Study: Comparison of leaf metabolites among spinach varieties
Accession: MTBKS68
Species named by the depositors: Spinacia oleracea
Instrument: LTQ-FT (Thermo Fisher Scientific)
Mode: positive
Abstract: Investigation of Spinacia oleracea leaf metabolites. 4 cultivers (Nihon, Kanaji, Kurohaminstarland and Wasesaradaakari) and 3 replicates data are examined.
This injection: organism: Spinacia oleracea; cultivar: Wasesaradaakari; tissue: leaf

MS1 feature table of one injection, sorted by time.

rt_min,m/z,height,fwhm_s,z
4.53,844.460,4.3e3,45,-
4.53,570.341,3.4e3,19,-
4.53,376.017,3.1e3,12,-
4.56,540.599,6.6e3,75,-
4.56,1102.637,3.1e3,19,-
4.61,570.326,3.4e4,142,-
4.61,539.620,8.0e3,36,-
4.61,380.042,6.2e3,43,-
4.64,829.892,7.5e3,73,-
4.64,611.298,4.8e3,26,-
4.76,553.596,3.4e4,220,-
4.76,117.590,5.7e3,21,-
4.76,811.940,4.4e3,51,-
4.79,189.018,1.2e4,17,-
4.84,553.249,3.6e3,12,-
4.84,377.062,2.6e3,18,-
4.87,548.269,9.1e3,51,-
4.87,579.271,7.6e3,14,-
4.87,810.468,3.6e3,14,-
4.90,188.019,1.5e4,34,-
4.90,376.023,8.1e3,12,-
4.90,540.623,7.8e3,24,-
4.90,810.327,3.4e3,23,-
4.93,811.955,4.2e3,16,-
4.93,379.046,3.1e3,20,-
4.96,377.036,6.6e3,103,-
4.96,1253.535,6.5e3,31,-
4.96,539.627,6.1e3,21,-
4.99,1080.553,1.0e4,83,-
4.99,757.062,6.0e3,14,-
4.99,987.314,5.2e3,8,-
5.03,540.955,8.0e3,73,-
5.10,415.449,1.6e4,16,-
5.10,304.637,9.9e3,16,-
5.10,812.920,5.9e3,76,-
5.14,309.998,3.5e4,35,-
5.14,810.348,1.7e4,36,2
5.14,188.020,1.5e4,12,-
5.14,189.018,1.3e4,31,-
5.14,117.590,7.3e3,16,-
5.14,1080.890,7.3e3,16,-
5.14,1081.224,6.7e3,26,-
5.14,188.021,5.4e3,18,-
5.14,811.452,3.4e3,22,-
5.17,1219.565,6.7e3,60,-
5.17,611.299,3.4e3,28,-
5.19,405.210,1.2e4,95,-
5.19,539.629,8.0e3,16,-
5.19,359.743,7.2e3,16,-
5.19,609.320,2.7e3,20,-
5.23,541.616,1.0e4,17,-
5.23,539.618,1.0e4,57,-
5.23,405.461,8.9e3,64,-
5.23,1495.719,7.7e3,8,-
5.23,394.336,5.9e3,14,-
5.23,1218.516,5.2e3,14,-
5.26,269.814,5.3e3,14,-
5.33,810.434,3.6e4,12,-
5.33,415.198,2.0e4,12,-
5.36,117.590,6.2e3,9,-
5.36,608.269,5.0e3,52,-
5.40,811.401,1.6e4,11,-
5.40,394.325,6.0e3,11,-
5.40,1139.658,5.6e3,12,-
5.40,189.020,5.6e3,11,-
5.40,554.264,5.1e3,17,-
5.40,1362.268,4.4e3,19,-
5.42,609.311,8.3e3,50,-
5.42,311.001,5.8e3,40,-
5.42,611.271,4.8e3,29,-
5.45,810.849,1.2e4,10,-
5.45,304.637,1.1e4,22,-
5.45,579.271,6.5e3,26,-
5.45,469.354,6.4e3,12,-
5.45,117.590,6.3e3,21,-
5.45,380.042,5.8e3,79,-
5.45,236.177,5.7e3,50,-
5.45,541.615,5.7e3,29,-
5.45,379.032,3.3e3,16,-
5.48,1101.735,4.5e3,17,-
5.56,235.182,2.6e4,16,-
5.56,562.838,1.0e4,53,-
5.56,359.753,6.2e3,24,-
5.56,215.851,5.9e3,12,-
5.59,307.997,5.1e3,64,-
5.59,382.039,2.8e3,23,-
5.65,117.591,3.9e3,12,-
5.65,405.187,2.1e3,14,-
5.69,378.028,3.3e4,23,-
5.69,309.998,2.9e4,12,-
5.69,188.020,1.6e4,20,-
5.69,376.023,9.6e3,10,-
5.69,609.243,8.6e3,10,-
5.72,415.449,1.7e4,14,-
5.72,311.995,1.0e4,53,-
5.72,378.020,8.1e3,12,-
5.72,811.348,5.3e3,29,-
5.72,1116.061,4.9e3,14,-
5.76,812.421,1.8e4,33,-
5.76,641.271,6.1e3,8,-
5.76,1360.770,5.3e3,18,2
5.76,987.317,4.4e3,18,-
5.76,380.014,2.2e3,16,-
5.79,235.182,2.3e4,8,-
5.79,1125.689,7.9e3,24,-
5.79,236.180,4.6e3,29,-
5.82,308.001,4.5e4,124,-
5.82,309.998,3.3e4,23,-
5.82,415.199,2.2e4,16,-
5.82,189.018,2.0e4,38,-
5.82,810.450,1.8e4,41,2
5.82,188.020,1.5e4,14,-
5.82,547.935,9.3e3,31,-
5.82,189.016,8.9e3,14,-
5.82,829.892,8.7e3,33,-
5.82,405.461,8.5e3,17,-
5.82,540.955,5.9e3,14,-
5.82,405.453,5.9e3,53,-
5.82,811.940,3.9e3,12,-
5.88,539.631,6.6e3,14,-
5.88,359.753,4.2e3,10,-
5.88,553.249,3.3e3,30,3
5.91,541.615,7.4e3,20,-
5.91,359.743,4.3e3,12,-
5.94,304.637,9.3e3,21,-
5.94,469.355,5.7e3,20,-
5.99,609.243,8.5e3,12,-
5.99,309.004,5.7e3,19,-
6.02,394.331,4.7e3,10,-
6.05,311.995,1.1e4,19,-
6.05,811.881,7.2e3,14,-
6.05,117.590,6.5e3,14,-
6.05,359.749,5.7e3,18,-
6.08,188.020,1.6e4,16,-
6.08,405.210,1.5e4,37,-
6.08,984.314,1.2e4,40,-
6.08,751.069,1.0e4,16,-
6.08,269.812,9.8e3,31,-
6.08,548.270,9.7e3,24,-
6.08,819.417,8.6e3,180,-
6.08,757.060,6.7e3,10,-
6.08,377.032,4.9e3,14,-
6.26,394.326,3.8e4,13,-
6.29,1495.706,4.6e4,18,-
6.37,235.180,2.9e4,17,-
6.41,1028.357,3.2e4,15,-
6.41,523.186,2.8e4,17,-
6.48,363.068,2.7e4,11,-
6.51,684.254,2.9e4,19,-
6.51,361.133,1.7e4,12,-
6.56,1369.467,3.8e4,13,-
6.56,204.086,2.9e4,20,-
6.59,382.082,4.2e4,18,-
6.59,222.097,2.8e4,9,-
6.59,723.165,2.3e4,25,-
6.59,360.142,2.3e4,18,-
6.59,1386.497,2.2e4,9,-
6.59,704.213,2.1e4,15,-
6.62,383.077,2.9e4,27,-
6.62,875.270,2.4e4,9,-
6.65,864.319,3.0e4,11,-
6.65,376.030,1.0e4,22,-
6.68,287.122,3.5e4,11,-
6.68,380.032,2.9e4,17,-
6.68,885.248,2.3e4,14,-
6.71,744.082,3.6e4,10,-
6.71,495.114,3.0e4,14,-
6.71,702.237,1.2e4,20,-
6.71,725.191,8.5e3,14,-
6.74,242.087,4.1e4,12,-
6.74,493.117,2.9e4,14,-
6.74,249.206,2.8e4,70,-
6.74,266.232,2.2e4,12,-
6.79,287.162,1.3e4,12,-
6.79,1102.697,1.0e4,12,-
6.79,263.012,9.5e3,10,-
6.79,223.431,7.8e3,15,-
6.82,490.176,4.1e4,10,-
6.82,811.417,2.6e4,13,-
6.87,394.323,3.6e4,11,-
6.92,159.111,4.2e4,9,-
6.95,366.284,4.1e4,12,-
6.98,198.076,4.1e4,9,-
7.02,237.059,1.9e4,9,-
7.05,251.069,4.4e4,6,-
7.05,702.264,2.2e4,18,-
7.07,540.191,4.1e4,11,-
7.07,222.059,1.4e4,11,-
7.07,381.071,1.0e4,14,-
7.10,564.176,4.1e4,9,-
7.10,266.232,2.6e4,17,-
7.13,376.030,1.5e4,33,-
7.15,723.194,2.0e4,18,-
7.18,230.989,3.5e4,6,-
7.18,150.058,1.6e4,7,-
7.18,378.026,1.5e4,276,-
7.21,360.142,1.3e4,35,-
7.25,115.086,1.9e4,14,-
7.25,810.900,1.1e4,20,-
7.28,492.174,3.0e4,14,-
7.30,573.105,3.2e4,15,-
7.33,402.087,4.6e4,11,-
7.33,552.176,4.4e4,44,-
7.33,115.087,1.8e4,16,-
7.35,342.085,4.2e4,8,-
7.35,394.322,1.4e4,32,-
7.38,150.058,4.2e4,9,-
7.38,308.021,2.3e4,25,-
7.38,191.084,1.2e4,15,-
7.38,810.398,1.1e4,39,-
7.41,230.989,4.1e4,19,-
7.41,807.061,2.9e4,22,-
7.41,575.092,2.7e4,22,-
7.41,394.328,1.6e4,11,-
7.44,380.032,4.0e4,48,-
7.44,404.034,3.8e4,16,2
7.44,234.061,1.6e4,20,-
7.48,500.048,4.1e4,17,-
7.48,596.061,2.9e4,13,-
7.48,230.991,2.0e4,31,-
7.48,381.071,8.0e3,30,-
7.53,599.057,3.1e4,25,-
7.53,438.980,1.5e4,13,-
7.56,615.034,4.5e4,28,-
7.56,479.079,1.9e4,23,-
7.56,765.122,1.6e4,24,-
7.56,232.988,1.2e4,11,-
7.59,380.032,4.1e4,7,-
7.59,377.041,2.5e4,19,-
7.59,266.232,2.5e4,21,-
7.59,385.061,1.1e4,8,-
7.59,723.195,9.1e3,14,-
7.62,404.034,2.5e4,8,-
7.62,236.184,1.6e4,21,-
7.65,379.038,2.4e4,74,-
7.65,407.030,1.0e4,13,-
7.65,188.019,7.1e3,19,-
7.67,808.064,7.5e3,9,-
7.67,232.521,6.9e3,12,-
7.72,266.232,3.5e4,13,-
7.72,609.264,1.5e4,16,-
7.72,304.641,7.1e3,87,-
7.75,224.185,1.0e4,16,-
7.77,249.206,2.0e4,12,-
7.77,204.086,9.7e3,29,-
7.83,198.185,1.2e4,30,-
7.83,294.263,1.0e4,8,-
7.85,266.232,4.0e4,42,-
7.85,377.041,3.0e4,32,-
7.85,810.899,1.0e4,18,-
7.85,360.142,7.3e3,35,-
7.88,361.153,1.0e4,37,-
7.91,382.082,8.0e3,26,-
7.95,168.065,1.0e4,23,-
7.98,324.206,8.5e3,34,-
8.04,495.113,1.8e4,21,-
8.07,159.113,1.3e4,20,-
8.13,493.116,1.9e4,24,-
8.13,294.264,1.3e4,21,-
8.13,376.042,1.1e4,27,-
8.13,378.042,4.9e3,44,-
8.20,204.086,1.4e4,28,-
8.20,441.018,9.4e3,12,-
8.20,207.159,8.0e3,7,-
8.27,381.079,2.8e4,25,-
8.27,236.184,1.6e4,24,-
8.30,540.946,2.3e4,96,-
8.30,249.206,2.3e4,16,-
8.30,441.018,8.1e3,18,-
8.30,332.046,7.4e3,11,-
8.33,382.029,7.4e3,22,-
8.33,541.281,6.6e3,33,-
8.36,377.041,2.5e4,29,-
8.41,607.264,4.6e3,14,-
8.44,159.113,1.3e4,9,-
8.47,380.032,4.3e4,53,-
8.47,294.263,1.3e4,18,-
8.47,188.019,5.7e3,45,-
8.47,360.154,3.8e3,12,-
8.50,377.041,2.8e4,48,-
8.53,267.236,4.2e3,27,-
8.56,308.091,1.4e4,25,-
8.56,168.065,9.2e3,59,-
8.60,359.752,7.6e3,13,-
8.60,812.419,6.2e3,20,-
8.65,495.114,1.8e4,37,-
8.65,810.449,3.3e3,25,-
8.68,182.081,6.2e3,13,-
8.71,539.623,8.6e3,29,-
8.74,394.331,4.5e3,12,-
8.78,266.232,3.8e4,24,-
8.78,495.113,1.8e4,35,-
8.78,294.264,1.5e4,16,-
8.78,198.185,1.1e4,23,-
8.78,359.748,8.1e3,27,-
8.78,143.118,8.0e3,49,-
8.78,379.029,4.0e3,14,-
8.81,249.206,2.2e4,58,-
8.81,609.259,1.2e4,144,-
8.81,182.081,1.0e4,9,-
8.81,497.110,6.9e3,34,-
8.81,287.162,6.0e3,36,-
8.84,380.031,3.6e4,9,-
8.84,379.038,1.7e4,26,-
8.84,195.087,7.8e3,36,-
8.84,810.934,6.5e3,21,-
8.84,223.107,6.5e3,12,-
8.89,224.185,1.1e4,55,-
8.92,810.398,1.2e4,60,-
8.92,204.086,8.3e3,27,-
8.92,785.312,7.7e3,20,-
8.92,269.814,7.0e3,14,-
8.92,610.210,6.3e3,38,-
8.95,182.081,1.3e4,7,-
8.98,210.061,8.6e3,24,-
9.01,380.032,4.0e4,26,-
9.01,524.197,1.4e4,54,-
9.04,223.107,1.2e4,19,-
9.07,182.081,1.6e4,10,-
9.07,394.331,9.2e3,14,-
9.07,610.263,4.0e3,28,-
9.12,236.183,1.6e4,20,-
9.15,1495.721,9.3e3,16,-
9.15,204.086,8.4e3,18,-
9.18,224.185,1.0e4,26,-
9.21,360.150,2.7e4,29,1
9.21,218.066,1.3e4,20,-
9.21,380.023,4.0e3,22,-
9.24,810.899,1.3e4,52,-
9.24,143.117,7.6e3,16,-
9.24,189.017,4.0e3,29,-
9.27,294.264,1.4e4,28,-
9.30,377.041,3.2e4,22,-
9.30,223.107,1.3e4,10,-
9.30,376.043,1.1e4,19,-
9.30,177.039,8.2e3,14,-
9.30,359.750,7.8e3,36,-
9.30,188.019,6.8e3,16,-
9.35,379.038,1.8e4,19,-
9.35,182.081,1.3e4,15,-
9.35,785.311,7.4e3,15,-
9.35,381.079,7.0e3,22,-
9.35,168.065,6.1e3,26,-
9.35,382.029,6.1e3,38,-
9.35,267.236,4.4e3,20,-
9.35,235.183,3.4e3,10,-
9.38,324.207,8.6e3,93,-
9.38,269.813,8.0e3,28,-
9.38,143.118,6.5e3,19,-
9.41,539.619,8.5e3,14,1
9.41,304.640,6.5e3,24,-
9.44,204.086,9.7e3,23,-
9.47,224.185,8.8e3,7,-
9.47,218.066,7.8e3,12,-
9.50,1119.723,1.1e4,37,-
9.50,610.265,4.4e3,10,-
9.53,266.232,3.9e4,33,-
9.53,294.264,1.7e4,31,-
9.53,493.117,1.6e4,61,-
9.53,391.284,1.3e4,154,-
9.53,182.081,1.3e4,19,-
9.53,818.912,5.9e3,19,-
9.61,553.595,6.4e3,27,-
9.61,539.627,6.2e3,16,-
9.64,360.150,1.8e4,21,-
9.64,810.899,8.3e3,19,-
9.64,304.641,6.2e3,35,-
9.64,168.065,4.8e3,14,-
9.73,1139.648,8.9e3,45,-
9.76,236.184,1.9e4,22,-
9.81,266.232,3.4e4,19,1
9.81,612.207,1.1e4,43,-
9.81,469.353,1.0e4,29,-
9.81,198.185,9.8e3,16,-
9.81,279.159,4.5e3,29,-
9.84,541.280,5.0e3,28,-
9.84,252.217,4.4e3,29,-
9.87,381.035,8.7e3,92,-
9.87,551.351,7.5e3,26,-
9.87,207.159,6.9e3,17,-
9.87,818.911,5.8e3,7,-
9.90,394.326,7.7e3,16,-
9.93,143.118,7.5e3,52,-
9.93,102.091,3.7e3,16,-
9.96,168.065,5.9e3,33,-
9.96,609.299,4.4e3,41,-
9.99,308.096,4.1e4,8,-
9.99,224.185,1.8e4,29,-
9.99,198.185,1.3e4,62,-
9.99,394.332,1.1e4,13,-
9.99,818.411,9.8e3,8,-
9.99,811.401,7.6e3,47,-
9.99,551.852,5.9e3,32,-
10.03,380.032,4.3e4,47,-
10.03,182.081,2.0e4,9,-
10.03,1103.700,5.4e3,13,-
10.06,615.035,4.1e4,9,-
10.06,599.057,3.8e4,7,-
10.06,807.061,2.9e4,9,-
10.06,308.021,2.7e4,5,-
